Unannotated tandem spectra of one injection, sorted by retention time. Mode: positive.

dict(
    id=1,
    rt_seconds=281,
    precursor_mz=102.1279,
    peaks=[(57.0715, 2), (58.0671, 7), (60.0473, 92), (60.0833, 36), (61.0614, 2), (74.0985, 3), (102.1293, 100)]
)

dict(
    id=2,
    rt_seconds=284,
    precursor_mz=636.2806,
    peaks=[(175.0121, 20), (184.0709, 21), (223.0551, 30), (453.1223, 11), (509.1860, 57), (522.9506, 12), (565.2567, 100), (618.5040, 63)]
)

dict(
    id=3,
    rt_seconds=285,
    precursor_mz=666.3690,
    peaks=[(335.1762, 3), (433.1521, 3), (453.1220, 3), (509.1845, 13), (565.2468, 9), (621.3105, 100), (666.3683, 99)]
)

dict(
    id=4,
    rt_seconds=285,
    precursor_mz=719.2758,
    peaks=[(124.9986, 1), (184.0727, 20), (185.0749, 1), (367.0972, 1), (391.1349, 1), (441.2978, 1), (453.0938, 1), (465.3482, 1), (659.1893, 1), (659.2659, 2), (660.4437, 1), (677.2646, 3), (701.5598, 1), (719.2783, 100)]
)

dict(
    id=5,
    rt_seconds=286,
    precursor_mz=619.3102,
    peaks=[(339.2498, 57), (525.8934, 47), (587.4720, 100)]
)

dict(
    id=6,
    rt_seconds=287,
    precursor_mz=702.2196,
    peaks=[(223.0625, 15), (267.0006, 11), (281.0508, 16), (297.0833, 19), (341.0181, 24), (355.0706, 58), (371.1030, 60), (429.0889, 44), (445.1207, 51), (519.1459, 8), (643.2918, 10), (644.2977, 48), (667.1801, 13), (702.2153, 100)]
)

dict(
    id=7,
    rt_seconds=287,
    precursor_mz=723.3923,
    peaks=[(102.1278, 93), (103.1313, 18), (184.0726, 11), (509.1849, 4), (510.1909, 7), (540.4721, 8), (565.2543, 3), (566.2498, 3), (621.3129, 17), (622.3133, 100), (663.4500, 6), (664.4593, 8), (683.2308, 3)]
)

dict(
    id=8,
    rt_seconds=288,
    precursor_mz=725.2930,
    peaks=[(184.0724, 8), (542.4962, 2), (643.2919, 100), (666.4849, 3), (684.2370, 31), (725.2959, 44)]
)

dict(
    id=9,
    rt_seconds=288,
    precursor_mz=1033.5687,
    peaks=[(413.2665, 50), (643.2927, 88), (1033.5703, 100)]
)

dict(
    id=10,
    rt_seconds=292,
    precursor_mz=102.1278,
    peaks=[(58.0675, 6), (60.0471, 90), (60.0832, 43), (74.0993, 3), (102.1292, 100)]
)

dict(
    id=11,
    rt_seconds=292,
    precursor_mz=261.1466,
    peaks=[(98.9750, 100), (99.9780, 19), (116.9857, 9), (140.0008, 27), (141.0042, 23), (158.9926, 16), (159.0354, 10), (159.9957, 18), (160.0375, 8), (178.0478, 9), (184.1087, 6), (201.0247, 9), (201.0617, 6), (220.0542, 10)]
)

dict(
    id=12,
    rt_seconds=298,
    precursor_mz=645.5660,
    peaks=[(88.1122, 10), (558.4590, 8), (585.8692, 3), (645.5651, 100)]
)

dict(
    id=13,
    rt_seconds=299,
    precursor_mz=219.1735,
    peaks=[(71.9527, 3), (98.9755, 100), (116.9855, 5), (119.0864, 4), (121.1016, 4), (131.0871, 3), (135.1178, 3), (145.1012, 5), (158.9953, 7), (159.0321, 21), (177.0419, 3), (187.1127, 3), (203.1419, 22), (219.1731, 67)]
)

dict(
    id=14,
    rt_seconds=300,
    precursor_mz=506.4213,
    peaks=[(88.0795, 2), (88.1132, 72), (474.4110, 5), (506.4255, 100)]
)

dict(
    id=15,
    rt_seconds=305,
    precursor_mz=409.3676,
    peaks=[(109.1002, 3), (149.0225, 10), (150.0241, 5), (195.1214, 1), (391.3561, 20), (409.3634, 100)]
)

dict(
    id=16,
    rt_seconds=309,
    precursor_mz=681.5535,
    peaks=[(184.0721, 3), (468.4721, 2), (474.4620, 2), (492.4724, 2), (498.4829, 22), (621.3102, 1), (622.4756, 34), (679.3508, 1), (681.5491, 100)]
)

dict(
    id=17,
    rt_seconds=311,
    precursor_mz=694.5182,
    peaks=[(236.2372, 1), (280.2626, 1), (448.7798, 3), (449.2860, 1), (474.4664, 10), (475.4708, 2), (492.4767, 12), (493.4801, 2), (628.3949, 1), (654.4125, 4), (664.9808, 8), (665.4816, 4), (692.2861, 2), (694.5175, 100)]
)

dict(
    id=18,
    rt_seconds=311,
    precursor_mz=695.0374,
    peaks=[(252.2292, 15), (280.2623, 17), (448.7851, 20), (449.2855, 14), (474.4648, 72), (475.4706, 60), (492.4773, 65), (493.4811, 55), (624.4030, 18), (654.4174, 24), (655.4200, 29), (665.4823, 100), (665.9877, 21), (692.7817, 14)]
)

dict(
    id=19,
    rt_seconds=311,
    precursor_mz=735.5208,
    peaks=[(184.0722, 8), (444.2129, 6), (514.4590, 15), (515.4651, 5), (552.4717, 8), (638.4507, 22), (675.9678, 6), (676.4712, 17), (677.5482, 12), (697.5248, 51), (698.5310, 13), (705.5052, 28), (706.0073, 17), (735.5259, 100)]
)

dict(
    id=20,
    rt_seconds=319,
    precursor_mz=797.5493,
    peaks=[(86.0964, 1), (125.0000, 5), (184.0727, 58), (262.2513, 1), (500.4783, 2), (614.5432, 1), (723.5383, 5), (797.5515, 100)]
)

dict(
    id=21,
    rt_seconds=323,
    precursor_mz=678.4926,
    peaks=[(124.9993, 2), (184.0727, 100), (185.0759, 4)]
)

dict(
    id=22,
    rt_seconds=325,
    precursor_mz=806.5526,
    peaks=[(184.0726, 25), (222.0885, 2), (537.3413, 3), (550.3502, 2), (621.4390, 2), (650.4390, 4), (660.4603, 2), (661.4680, 25), (665.4714, 3), (693.4581, 2), (706.4674, 2), (724.5446, 12), (760.5467, 3), (806.5572, 100)]
)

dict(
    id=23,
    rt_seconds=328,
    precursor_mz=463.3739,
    peaks=[(97.1038, 5), (165.0896, 2), (256.2644, 10), (338.3430, 11), (342.0152, 14), (427.3598, 3), (445.3757, 24), (446.1189, 11), (463.3759, 100)]
)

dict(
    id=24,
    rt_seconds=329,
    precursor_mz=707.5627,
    peaks=[(184.0726, 6), (185.0759, 2), (494.4901, 2), (500.4798, 1), (518.4922, 2), (524.5023, 14), (648.4922, 23), (689.4857, 1), (690.5497, 1), (705.2944, 2), (707.5679, 100)]
)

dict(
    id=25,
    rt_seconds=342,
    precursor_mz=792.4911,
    peaks=[(162.9538, 3), (184.0726, 47), (339.2899, 6), (409.1726, 3), (431.2148, 3), (490.2886, 16), (542.3254, 3), (593.4489, 4), (609.4414, 4), (717.4509, 3), (733.4227, 17), (752.5162, 3), (776.5187, 2), (792.5013, 100)]
)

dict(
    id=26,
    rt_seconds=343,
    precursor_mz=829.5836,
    peaks=[(184.0727, 8), (219.1737, 2), (451.3040, 1), (548.4769, 1), (601.2996, 1), (646.4830, 2), (710.4139, 1), (769.4856, 2), (770.4697, 2), (811.6714, 1), (822.4747, 1), (829.5826, 100)]
)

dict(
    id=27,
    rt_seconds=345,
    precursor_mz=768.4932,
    peaks=[(86.0960, 1), (124.9995, 1), (162.9550, 4), (184.0729, 35), (547.4722, 1), (585.4303, 2), (585.5024, 1), (709.4203, 25), (709.4967, 1), (754.5369, 1), (766.0523, 1), (766.0929, 1), (768.4983, 100)]
)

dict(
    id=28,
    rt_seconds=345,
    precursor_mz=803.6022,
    peaks=[(146.9816, 6), (184.0731, 16), (219.1747, 7), (220.1772, 6), (598.4921, 8), (619.4699, 15), (620.4748, 98), (743.4612, 9), (744.4684, 100)]
)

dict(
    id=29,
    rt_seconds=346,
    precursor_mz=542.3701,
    peaks=[(191.1062, 5), (222.9955, 8), (225.0050, 47), (235.0237, 6), (235.0302, 7), (237.0414, 11), (241.0007, 14), (243.0165, 14), (253.0364, 6), (477.2857, 4), (483.2488, 4), (507.3371, 100), (525.3516, 27), (542.3749, 75)]
)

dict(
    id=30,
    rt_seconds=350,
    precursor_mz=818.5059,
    peaks=[(86.0983, 1), (120.0222, 1), (184.0727, 16), (185.0781, 1), (219.1759, 4), (435.1912, 2), (516.3036, 4), (619.4750, 7), (635.4526, 1), (759.4340, 13), (759.4736, 2), (802.5419, 3), (802.5833, 2), (818.5148, 100)]
)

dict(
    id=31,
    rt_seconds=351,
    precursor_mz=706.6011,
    peaks=[(124.9993, 2), (184.0727, 100), (185.0758, 48), (186.0770, 40), (187.0795, 6), (688.5724, 4)]
)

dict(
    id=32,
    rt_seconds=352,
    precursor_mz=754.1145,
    peaks=[(184.0727, 100), (185.0745, 4), (752.1140, 2)]
)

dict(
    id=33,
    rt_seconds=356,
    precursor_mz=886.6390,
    peaks=[(184.0727, 14), (367.1395, 1), (685.5617, 1), (703.5746, 17), (804.5458, 1), (886.6417, 100)]
)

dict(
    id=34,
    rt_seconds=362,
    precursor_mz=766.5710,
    peaks=[(146.9810, 13), (184.0716, 9), (465.2374, 3), (561.4889, 22), (583.4705, 84), (625.5101, 8), (707.4623, 100), (764.0699, 4)]
)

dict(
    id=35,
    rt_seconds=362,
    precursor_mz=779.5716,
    peaks=[(146.9818, 12), (184.0728, 33), (574.4907, 15), (583.4741, 4), (595.4692, 15), (596.4727, 90), (719.4638, 11), (720.4657, 100)]
)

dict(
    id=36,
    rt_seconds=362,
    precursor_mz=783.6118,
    peaks=[(86.0974, 3), (124.9997, 7), (184.0726, 100), (185.0750, 42), (521.3437, 3), (781.0500, 10)]
)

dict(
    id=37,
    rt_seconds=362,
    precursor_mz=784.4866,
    peaks=[(124.9991, 4), (184.0726, 100), (185.0755, 47), (186.0771, 21), (782.0425, 8)]
)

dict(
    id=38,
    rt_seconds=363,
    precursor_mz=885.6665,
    peaks=[(104.1071, 3), (184.0719, 2), (262.0491, 1), (283.0179, 2), (651.5418, 1), (783.5848, 1), (784.5785, 1), (796.5817, 1), (804.5681, 1), (828.5530, 1), (855.5200, 1), (868.5205, 1), (882.8516, 1), (885.6689, 100)]
)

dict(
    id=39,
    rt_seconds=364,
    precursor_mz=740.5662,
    peaks=[(184.0724, 22), (542.4904, 3), (557.5114, 3), (599.5032, 100), (681.5002, 6)]
)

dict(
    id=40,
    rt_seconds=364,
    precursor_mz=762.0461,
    peaks=[(184.0718, 14), (472.2424, 2), (476.3015, 3), (502.3270, 6), (520.5062, 3), (573.4903, 3), (579.4812, 4), (599.5046, 11), (621.4846, 18), (621.9213, 3), (664.2746, 2), (703.4820, 6), (719.4595, 8), (762.0477, 100)]
)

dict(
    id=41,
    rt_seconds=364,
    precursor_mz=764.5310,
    peaks=[(184.0725, 33), (337.2739, 9), (339.2874, 2), (579.5276, 3), (623.5037, 100), (706.5377, 9)]
)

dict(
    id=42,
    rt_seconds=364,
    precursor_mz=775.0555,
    peaks=[(184.0720, 4), (476.3112, 1), (502.3289, 10), (528.3457, 3), (528.5164, 2), (546.5206, 2), (599.5034, 5), (634.9322, 5), (708.4680, 5), (745.5125, 1), (745.5372, 2), (767.5361, 2), (772.5583, 1), (775.0543, 100)]
)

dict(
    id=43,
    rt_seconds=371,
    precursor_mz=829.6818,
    peaks=[(146.9805, 4), (184.0725, 12), (624.5061, 10), (645.4854, 12), (646.4886, 87), (769.4794, 9), (770.4827, 100), (771.4875, 2), (826.8840, 3), (829.6788, 19)]
)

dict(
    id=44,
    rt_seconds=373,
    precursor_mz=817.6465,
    peaks=[(86.0969, 5), (184.0721, 14), (185.0758, 2), (198.0869, 2), (550.3269, 1), (634.4885, 1), (645.4829, 1), (746.5690, 7), (759.5719, 2), (769.4778, 2), (805.5540, 1), (806.5699, 9), (807.5781, 2), (817.6432, 100)]
)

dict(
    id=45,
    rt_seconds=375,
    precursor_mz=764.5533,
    peaks=[(184.0735, 6), (579.5357, 19), (623.5052, 100)]
)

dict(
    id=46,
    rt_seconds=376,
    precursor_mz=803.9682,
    peaks=[(146.9813, 5), (184.0733, 10), (313.2730, 3), (489.2391, 2), (599.5026, 8), (621.4850, 98), (745.4773, 100), (801.9584, 5)]
)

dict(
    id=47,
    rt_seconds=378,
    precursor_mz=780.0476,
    peaks=[(124.9999, 2), (146.9813, 13), (184.0729, 24), (465.2369, 2), (478.3312, 2), (575.5040, 23), (597.4861, 84), (721.4792, 100), (758.5699, 9), (759.5751, 6), (760.5791, 4), (778.0391, 4), (780.0464, 2)]
)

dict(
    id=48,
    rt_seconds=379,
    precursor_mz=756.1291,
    peaks=[(184.0723, 100), (185.0757, 5)]
)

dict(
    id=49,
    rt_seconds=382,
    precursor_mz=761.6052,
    peaks=[(125.0004, 3), (184.0741, 100), (185.0770, 53), (186.0785, 41), (187.0812, 6), (759.1279, 5)]
)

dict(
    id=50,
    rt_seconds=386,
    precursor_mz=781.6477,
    peaks=[(146.9817, 7), (184.0735, 100), (576.5071, 11), (597.4845, 6), (598.4883, 46), (721.4789, 5), (722.4818, 52), (779.0455, 2), (780.0461, 3)]
)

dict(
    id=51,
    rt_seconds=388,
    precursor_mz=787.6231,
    peaks=[(124.9998, 3), (184.0736, 100), (185.0765, 44), (186.0780, 31), (187.0812, 4), (784.5849, 3), (785.0630, 4)]
)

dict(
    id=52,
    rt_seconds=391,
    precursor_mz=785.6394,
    peaks=[(86.0977, 4), (124.9999, 8), (184.0727, 100), (184.9568, 7), (185.0750, 33), (783.0618, 13)]
)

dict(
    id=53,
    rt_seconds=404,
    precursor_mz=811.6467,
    peaks=[(124.9994, 5), (184.0726, 100), (185.0754, 33), (808.9868, 7)]
)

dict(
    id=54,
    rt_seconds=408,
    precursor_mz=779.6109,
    peaks=[(184.0731, 12), (478.3300, 32), (504.3442, 43), (505.3481, 7), (577.5179, 19), (596.5378, 26), (638.4310, 6), (638.5471, 5), (651.4404, 17), (651.9410, 8), (666.2816, 5), (720.5306, 31), (739.4565, 6), (779.6032, 100)]
)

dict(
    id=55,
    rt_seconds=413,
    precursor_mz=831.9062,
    peaks=[(146.9816, 5), (184.0741, 18), (627.5337, 7), (648.5684, 5), (649.5173, 92), (772.5593, 7), (773.5087, 100), (786.6039, 6), (829.9084, 3)]
)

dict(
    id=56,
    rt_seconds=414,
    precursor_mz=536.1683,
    peaks=[(147.0658, 11), (149.0452, 8), (207.0331, 5), (221.0828, 12), (265.0206, 5), (281.0525, 86), (299.0622, 31), (326.9652, 12), (341.0168, 12), (359.0267, 7), (415.0394, 37), (503.1104, 33), (519.1405, 38), (536.1672, 100)]
)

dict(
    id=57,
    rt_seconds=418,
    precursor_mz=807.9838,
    peaks=[(146.9816, 11), (184.0730, 26), (185.0754, 3), (465.2390, 2), (603.5345, 19), (625.5170, 76), (749.5095, 100), (787.6047, 4), (805.9807, 5)]
)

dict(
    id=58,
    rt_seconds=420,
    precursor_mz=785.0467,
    peaks=[(184.0726, 100), (185.0759, 10), (785.0544, 4)]
)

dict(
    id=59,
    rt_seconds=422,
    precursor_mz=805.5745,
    peaks=[(184.0726, 4), (185.0758, 1), (502.3288, 11), (503.3308, 2), (506.3604, 9), (507.3637, 1), (603.5356, 4), (663.4387, 5), (663.9404, 2), (664.2670, 1), (665.4533, 1), (746.5255, 2), (765.4756, 1), (805.5739, 100)]
)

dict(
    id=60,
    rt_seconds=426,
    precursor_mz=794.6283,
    peaks=[(184.0734, 100), (554.3613, 2), (653.5518, 73), (792.0505, 3)]
)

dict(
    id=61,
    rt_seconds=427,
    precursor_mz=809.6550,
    peaks=[(146.9816, 8), (184.0734, 100), (604.5391, 12), (625.5182, 8), (626.5213, 54), (749.5107, 6), (750.5148, 73), (791.6440, 3), (806.9880, 5)]
)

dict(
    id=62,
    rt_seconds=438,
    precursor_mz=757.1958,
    peaks=[(125.0009, 2), (184.0733, 100), (185.0762, 3), (616.5565, 3), (739.6172, 7)]
)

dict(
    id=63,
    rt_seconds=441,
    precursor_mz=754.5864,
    peaks=[(295.3211, 2), (337.2735, 3), (361.2743, 23), (362.2775, 36), (363.2806, 23), (392.2927, 15), (393.2961, 19), (394.2998, 12), (418.3090, 2), (613.5549, 100), (736.5530, 4)]
)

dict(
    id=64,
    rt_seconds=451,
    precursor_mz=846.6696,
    peaks=[(184.0725, 39), (663.5487, 4), (787.5503, 11), (788.6118, 100), (817.1037, 2)]
)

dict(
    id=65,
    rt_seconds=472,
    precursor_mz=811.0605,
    peaks=[(184.0727, 100), (185.0757, 4), (264.2682, 6), (626.5855, 10), (627.5884, 53), (628.5917, 33), (630.6191, 6), (631.6218, 6), (750.5790, 8), (751.5815, 75), (752.5848, 81), (787.6698, 5), (792.6729, 10), (793.6756, 18)]
)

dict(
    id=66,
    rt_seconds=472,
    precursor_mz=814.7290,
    peaks=[(124.9997, 4), (184.0729, 100), (185.0757, 29), (796.6780, 10), (812.0604, 5)]
)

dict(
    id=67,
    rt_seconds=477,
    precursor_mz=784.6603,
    peaks=[(184.0726, 100), (185.0757, 2), (236.2369, 4), (264.2677, 22), (282.2770, 2), (579.5336, 2), (586.5911, 11), (601.5124, 4), (604.6026, 40), (622.6127, 7), (643.5975, 6), (725.5067, 6), (766.6552, 87), (784.6655, 43)]
)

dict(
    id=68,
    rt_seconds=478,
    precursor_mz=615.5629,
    peaks=[(313.2729, 7), (314.2798, 18), (315.2802, 24), (316.2853, 10), (335.3322, 9), (339.2901, 8), (340.2936, 28), (341.2977, 23), (342.2979, 11), (556.3427, 11), (579.5289, 6), (580.5297, 93), (598.5409, 5), (615.5697, 100)]
)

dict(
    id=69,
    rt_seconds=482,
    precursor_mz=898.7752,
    peaks=[(86.0973, 4), (184.0730, 2), (198.0890, 3), (666.6199, 1), (667.6165, 1), (693.6162, 3), (715.5959, 7), (791.6217, 1), (827.6988, 6), (839.5905, 27), (850.6710, 1), (895.7752, 1), (895.8814, 2), (898.7721, 100)]
)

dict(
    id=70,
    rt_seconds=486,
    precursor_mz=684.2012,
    peaks=[(147.0642, 1), (207.0328, 3), (221.0841, 4), (225.0472, 2), (281.0515, 4), (285.0109, 1), (295.1043, 2), (341.0184, 18), (355.0701, 11), (359.0281, 3), (400.9805, 1), (429.0896, 31), (475.0070, 1), (684.2046, 100)]
)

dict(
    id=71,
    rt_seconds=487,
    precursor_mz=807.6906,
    peaks=[(184.0733, 3), (594.6172, 1), (600.6097, 1), (618.6205, 1), (624.5031, 1), (624.5694, 3), (624.6282, 7), (748.4963, 2), (748.5660, 4), (748.6207, 22), (807.6945, 100)]
)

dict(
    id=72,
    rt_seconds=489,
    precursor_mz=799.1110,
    peaks=[(184.0725, 77), (252.2655, 4), (253.2730, 3), (264.2680, 19), (265.2732, 8), (600.6016, 5), (601.6155, 8), (603.6218, 5), (618.6193, 13), (619.6221, 46), (637.6321, 5), (780.6699, 23), (781.6734, 100), (799.1097, 9)]
)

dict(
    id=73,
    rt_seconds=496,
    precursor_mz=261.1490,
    peaks=[(98.9755, 100), (99.9777, 25), (116.9843, 14), (140.0011, 72), (141.0017, 48), (141.0394, 25), (158.9976, 16), (159.0332, 16), (160.0334, 22), (201.0606, 6)]
)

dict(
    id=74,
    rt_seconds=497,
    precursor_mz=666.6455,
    peaks=[(59.0621, 2), (282.2809, 1), (300.2895, 2), (309.2740, 1), (311.2951, 17), (337.2750, 2), (339.2915, 1), (369.3462, 4), (630.6233, 2), (631.5690, 5), (648.5744, 2), (648.6306, 15), (649.5622, 3), (666.6412, 100)]
)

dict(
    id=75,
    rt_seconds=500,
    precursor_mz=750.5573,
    peaks=[(88.1117, 8), (184.0726, 3), (185.0729, 2), (361.2728, 4), (390.2781, 1), (427.3300, 1), (750.5633, 100)]
)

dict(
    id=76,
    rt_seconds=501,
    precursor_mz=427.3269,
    peaks=[(118.9206, 3), (121.0994, 2), (136.9323, 2), (162.9464, 17), (180.9564, 3), (184.0717, 4), (185.1183, 4), (222.0186, 6), (240.0304, 3), (264.2680, 13), (295.2047, 2), (418.3219, 29), (418.8219, 7), (427.3271, 100)]
)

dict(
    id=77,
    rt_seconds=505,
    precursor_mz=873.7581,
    peaks=[(86.0979, 4), (146.9819, 3), (184.0726, 17), (614.6219, 5), (632.6335, 5), (654.6178, 87), (690.5898, 6), (778.6107, 85), (802.6329, 3), (814.5826, 36), (815.7016, 100), (837.6880, 47), (844.1586, 4), (873.7518, 35)]
)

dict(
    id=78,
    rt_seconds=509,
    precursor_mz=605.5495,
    peaks=[(236.2374, 17), (237.2409, 11), (250.2534, 4), (251.2574, 2), (252.2680, 9), (253.2713, 6), (264.2692, 100), (265.2723, 76), (282.2800, 15), (283.2831, 10), (341.3613, 3), (575.5973, 10), (587.5974, 39), (603.6600, 3)]
)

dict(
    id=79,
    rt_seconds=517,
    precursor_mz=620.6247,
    peaks=[(264.2684, 5), (265.2719, 5), (266.2777, 4), (267.2861, 1), (278.2845, 11), (279.2886, 14), (280.2911, 6), (282.2818, 1), (296.2961, 1), (297.2967, 4), (526.8978, 2), (602.6136, 8), (618.6278, 1), (620.6254, 100)]
)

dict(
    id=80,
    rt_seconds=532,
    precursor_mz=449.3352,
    peaks=[(59.0622, 37), (81.0692, 12), (419.3044, 14), (449.3296, 100)]
)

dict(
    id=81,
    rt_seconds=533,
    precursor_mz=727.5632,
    peaks=[(177.1655, 2), (197.0798, 9), (370.3560, 1), (535.3828, 2), (544.5011, 3), (668.4917, 4), (686.4514, 3), (713.5650, 11), (727.5727, 100)]
)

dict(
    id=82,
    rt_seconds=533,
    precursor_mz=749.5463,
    peaks=[(264.2676, 40), (282.2789, 7), (432.3520, 30), (433.3555, 44), (450.3586, 9), (451.3649, 24), (493.3785, 8), (602.6069, 7), (614.6273, 13), (632.6344, 100), (641.5631, 14), (650.6457, 30), (731.6038, 8), (749.5560, 92)]
)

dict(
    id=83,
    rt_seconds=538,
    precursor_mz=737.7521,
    peaks=[(88.1129, 59), (264.2662, 4), (282.2793, 2), (440.3793, 2), (441.3882, 4), (519.4283, 3), (520.4339, 2), (632.6339, 27), (650.6424, 10), (673.6281, 23), (702.5718, 3), (720.5201, 9), (720.5938, 3), (737.7478, 100)]
)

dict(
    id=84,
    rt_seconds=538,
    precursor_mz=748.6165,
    peaks=[(184.0722, 4), (308.3011, 1), (432.3510, 13), (450.3610, 5), (492.3669, 2), (629.5311, 1), (640.5796, 1), (647.5426, 2), (647.5641, 1), (688.5899, 2), (730.6010, 2), (731.5872, 2), (746.1573, 1), (748.6144, 100)]
)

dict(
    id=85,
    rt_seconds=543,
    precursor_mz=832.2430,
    peaks=[(184.0730, 30), (185.0760, 6), (221.0841, 3), (281.0517, 7), (355.0691, 22), (415.0365, 3), (429.0897, 4), (615.3947, 3), (627.5341, 4), (649.5177, 33), (772.6087, 9), (773.5100, 42), (830.0070, 3), (832.2429, 100)]
)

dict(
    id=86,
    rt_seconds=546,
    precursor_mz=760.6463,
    peaks=[(184.0718, 100), (185.0746, 5), (439.3751, 6), (461.3625, 3), (463.3778, 6), (465.3932, 6), (489.3941, 4), (515.4047, 3), (543.4415, 5), (573.4866, 5), (599.5009, 6), (601.5138, 4), (743.6234, 6), (760.6409, 56)]
)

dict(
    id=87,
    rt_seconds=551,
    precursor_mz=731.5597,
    peaks=[(184.0721, 10), (343.2293, 1), (466.3992, 1), (647.5486, 1), (711.5783, 1), (713.6094, 1), (713.7112, 1), (729.2011, 2), (729.2363, 1), (731.5633, 100)]
)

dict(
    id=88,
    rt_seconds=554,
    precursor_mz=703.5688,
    peaks=[(184.0729, 19), (335.2201, 1), (343.2586, 1), (344.2626, 1), (461.3604, 1), (481.4262, 1), (503.4065, 1), (563.4444, 1), (614.4697, 1), (615.4785, 2), (640.6222, 1), (685.5536, 3), (685.6215, 1), (703.5785, 100)]
)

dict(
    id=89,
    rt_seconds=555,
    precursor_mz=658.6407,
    peaks=[(360.3520, 17), (640.6290, 100), (658.6464, 36)]
)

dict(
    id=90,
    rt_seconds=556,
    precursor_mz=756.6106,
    peaks=[(184.0722, 3), (337.2401, 18), (355.2516, 7), (373.2634, 1), (397.2933, 2), (415.3008, 1), (416.3093, 1), (636.5322, 1), (696.5857, 37), (714.5963, 2), (754.1712, 1), (756.6086, 100)]
)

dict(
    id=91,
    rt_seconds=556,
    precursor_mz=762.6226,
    peaks=[(184.0723, 15), (463.3769, 42), (465.3931, 100), (467.4089, 7), (491.4088, 36), (517.4241, 9), (519.4400, 30), (545.4559, 45), (547.4725, 6), (573.4869, 30), (601.5178, 59), (680.6203, 89), (702.6028, 8), (745.6331, 15)]
)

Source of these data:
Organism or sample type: Homo sapiens
Preparation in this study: Serum lipid extraction.
Run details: material: serum; method: LC-QTOF positive mode; clinical group: benign multiple sclerosis
Title: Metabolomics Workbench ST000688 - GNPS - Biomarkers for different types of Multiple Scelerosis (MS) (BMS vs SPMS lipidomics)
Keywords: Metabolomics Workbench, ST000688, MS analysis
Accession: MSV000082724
